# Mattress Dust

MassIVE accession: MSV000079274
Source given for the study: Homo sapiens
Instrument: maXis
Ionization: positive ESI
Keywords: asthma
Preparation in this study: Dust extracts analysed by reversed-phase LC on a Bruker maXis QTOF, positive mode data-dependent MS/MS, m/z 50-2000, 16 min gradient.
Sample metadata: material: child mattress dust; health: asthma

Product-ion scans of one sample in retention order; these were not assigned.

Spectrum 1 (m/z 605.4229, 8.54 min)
605.4229 100

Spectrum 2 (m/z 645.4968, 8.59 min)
133.0846 83
169.1914 25
177.1090 100
184.0765 30
213.2209 38
283.1714 27
459.2805 34
627.4672 39
628.4628 33

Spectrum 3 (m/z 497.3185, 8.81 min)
117.0898 4
133.0861 9
177.1122 7
188.1060 7
289.1595 6
333.1909 6
417.1728 5
427.2058 8
494.3260 5
497.3176 100

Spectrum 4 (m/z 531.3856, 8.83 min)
531.3853 100

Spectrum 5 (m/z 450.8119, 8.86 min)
133.0871 27
177.1114 25
221.1364 18
369.2934 100

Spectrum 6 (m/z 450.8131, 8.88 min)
221.1305 5
333.1903 4
369.2963 100
370.2974 22
377.2214 4
437.2344 4

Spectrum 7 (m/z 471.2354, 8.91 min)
142.9381 12
391.2778 6
471.2348 100

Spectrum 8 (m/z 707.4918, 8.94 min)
707.4907 100

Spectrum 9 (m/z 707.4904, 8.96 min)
707.4902 100

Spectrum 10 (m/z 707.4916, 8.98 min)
184.0740 1
707.4916 100

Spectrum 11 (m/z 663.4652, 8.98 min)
663.4647 100

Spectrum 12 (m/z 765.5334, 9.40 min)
765.5319 100

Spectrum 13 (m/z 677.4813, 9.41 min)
677.4807 100

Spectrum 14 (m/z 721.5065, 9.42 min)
721.5059 100

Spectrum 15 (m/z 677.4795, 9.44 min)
677.4799 100

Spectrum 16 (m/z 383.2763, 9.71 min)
336.3579 6
348.3608 5
366.3738 12
383.2753 100

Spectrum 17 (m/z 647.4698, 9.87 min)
133.0892 2
647.4700 100

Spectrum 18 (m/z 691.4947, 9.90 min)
177.1073 2
691.4950 100

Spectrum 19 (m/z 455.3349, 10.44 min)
455.3341 100

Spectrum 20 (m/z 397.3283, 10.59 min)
115.9654 3
397.3274 100

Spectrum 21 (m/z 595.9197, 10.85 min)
124.0765 52
133.0856 46
144.0757 100
177.1109 73
188.1045 46
377.2191 47
419.2214 43
421.2424 52

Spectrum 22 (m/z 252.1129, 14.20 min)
117.0688 4
119.0709 4
120.0790 5
130.0640 6
131.0713 4
132.0776 8
133.0872 16
134.0950 31
143.0713 8
144.0782 7
145.0866 7
146.0941 23
147.1001 7
148.1097 6
158.0935 8
159.1022 8
160.1101 21
176.1412 100
177.1436 13
184.0485 8
194.0708 5
252.1127 86
